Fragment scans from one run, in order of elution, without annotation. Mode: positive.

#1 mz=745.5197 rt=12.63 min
319.2217 <5%>
421.2912 <6%>
523.4680 <11%>
545.4545 <8%>
677.5305 <100%>
678.5353 <53%>
679.5353 <8%>
683.5186 <4%>
743.5822 <24%>

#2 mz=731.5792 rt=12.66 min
321.2402 <12%>
503.3699 <3%>
531.3956 <3%>
532.4064 <4%>
559.4312 <4%>
587.4671 <4%>
592.4970 <6%>
593.5122 <3%>
729.5646 <17%>
731.5801 <100%>

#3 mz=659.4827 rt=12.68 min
90.9751 <7%>
591.4960 <100%>
592.5011 <36%>
593.5030 <7%>
657.5051 <24%>

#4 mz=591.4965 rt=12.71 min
588.5542 <6%>
589.3928 <5%>
589.4317 <6%>
591.4933 <100%>

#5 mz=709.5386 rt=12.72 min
405.2941 <7%>
410.3467 <5%>
411.3472 <15%>
427.2783 <8%>
599.5019 <7%>
709.5383 <100%>

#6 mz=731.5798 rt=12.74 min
95.0849 <1%>
97.1004 <1%>
239.2358 <1%>
293.2092 <5%>
294.2067 <1%>
321.2395 <12%>
322.2402 <3%>
323.2514 <1%>
361.2773 <1%>
411.3492 <3%>
412.3501 <1%>
439.3757 <1%>
453.3577 <1%>
454.3601 <1%>
475.3369 <7%>
476.3456 <1%>
503.3703 <3%>
504.3714 <1%>
531.3974 <1%>
559.4332 <1%>
565.4875 <1%>
575.5119 <1%>
576.5051 <1%>
587.4603 <3%>
588.4688 <1%>
589.4659 <1%>
592.5015 <1%>
593.5114 <1%>
615.4950 <6%>
616.5007 <2%>
617.4969 <1%>
729.5647 <5%>
731.5783 <100%>

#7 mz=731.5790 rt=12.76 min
95.0856 <1%>
99.0785 <1%>
239.2373 <1%>
293.2058 <5%>
294.2103 <1%>
321.2390 <10%>
322.2408 <2%>
323.2433 <1%>
411.3475 <5%>
412.3527 <1%>
433.3294 <1%>
439.3760 <1%>
453.3557 <1%>
475.3391 <9%>
476.3469 <2%>
503.3652 <1%>
504.3784 <1%>
559.4373 <2%>
560.4366 <1%>
587.4620 <1%>
588.4623 <1%>
592.5048 <1%>
593.5135 <1%>
594.5136 <1%>
615.4948 <6%>
616.5027 <2%>
617.5057 <1%>
729.5571 <4%>
731.5790 <100%>

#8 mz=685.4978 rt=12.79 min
90.9755 <6%>
509.4559 <7%>
617.5116 <100%>
618.5176 <36%>
619.4926 <65%>
620.5034 <18%>
683.4421 <6%>
683.5217 <19%>

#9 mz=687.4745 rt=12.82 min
355.2823 <6%>
369.2998 <8%>
377.2667 <6%>
509.4515 <12%>
531.4366 <7%>
617.5101 <82%>
618.5143 <36%>
619.4897 <100%>
620.4915 <61%>
621.5049 <10%>
684.5175 <6%>
685.4338 <23%>
685.5211 <7%>

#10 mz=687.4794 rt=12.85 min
369.2910 <5%>
509.4510 <10%>
531.4385 <6%>
617.5099 <45%>
618.5182 <11%>
619.4884 <100%>
620.4954 <34%>
621.4988 <5%>
685.4368 <20%>

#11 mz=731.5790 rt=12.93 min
127.1093 <1%>
265.1811 <2%>
293.2077 <4%>
321.2411 <13%>
322.2382 <2%>
323.2539 <3%>
411.3431 <5%>
439.3747 <3%>
447.3061 <5%>
449.3170 <2%>
453.3582 <2%>
475.3392 <5%>
477.3485 <3%>
549.4846 <1%>
561.4465 <2%>
589.4814 <2%>
615.4954 <4%>
616.5013 <1%>
617.5151 <2%>
618.5150 <2%>
643.5272 <2%>
644.5328 <1%>
645.5198 <1%>
729.5662 <8%>
731.5806 <100%>

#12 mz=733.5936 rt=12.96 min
321.2382 <16%>
411.3452 <8%>
731.5800 <100%>
733.5957 <83%>

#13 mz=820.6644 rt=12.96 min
757.6010 <3%>
820.6650 <100%>

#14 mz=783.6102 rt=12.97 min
319.2234 <11%>
320.2229 <2%>
487.3833 <2%>
501.3575 <5%>
502.3551 <2%>
639.4912 <2%>
645.5056 <4%>
646.5149 <3%>
781.5909 <6%>
783.6104 <100%>

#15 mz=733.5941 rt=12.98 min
293.2058 <5%>
321.2387 <18%>
322.2418 <5%>
449.3226 <4%>
475.3382 <8%>
477.3469 <6%>
615.4973 <6%>
731.5800 <100%>
733.5942 <98%>

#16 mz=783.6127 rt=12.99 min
319.2218 <13%>
321.2328 <2%>
501.3553 <4%>
502.3641 <4%>
527.3738 <2%>
529.3835 <3%>
639.5116 <4%>
645.5052 <6%>
781.6023 <4%>
783.6110 <100%>

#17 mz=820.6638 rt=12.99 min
735.5494 <3%>
757.5975 <3%>
820.6631 <100%>

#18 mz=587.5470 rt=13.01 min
587.4290 <1%>
587.5488 <100%>

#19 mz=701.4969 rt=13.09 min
184.0720 <7%>
383.3118 <5%>
405.2888 <5%>
439.3752 <9%>
633.5055 <100%>
634.5092 <45%>
635.5131 <5%>
698.5381 <5%>

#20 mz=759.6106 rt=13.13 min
120.9648 <24%>
146.9820 <4%>
164.0072 <52%>
184.0727 <100%>
216.9242 <11%>
226.9488 <15%>
319.2205 <8%>
437.2230 <5%>
459.2557 <5%>
575.5036 <8%>
599.5015 <31%>
600.5001 <12%>
621.4116 <5%>
621.4786 <54%>
622.4865 <17%>
623.4980 <7%>
633.4976 <16%>
634.5108 <6%>
691.5350 <4%>
719.4601 <24%>
720.4619 <13%>
756.5787 <5%>
757.5958 <29%>
759.6081 <37%>

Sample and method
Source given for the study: food metagenome
MS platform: maXis
Method: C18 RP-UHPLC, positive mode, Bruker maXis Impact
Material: milk-based drink
Extract: ethanol extraction
Dataset: GFOP beverage
Keywords: food, beverage
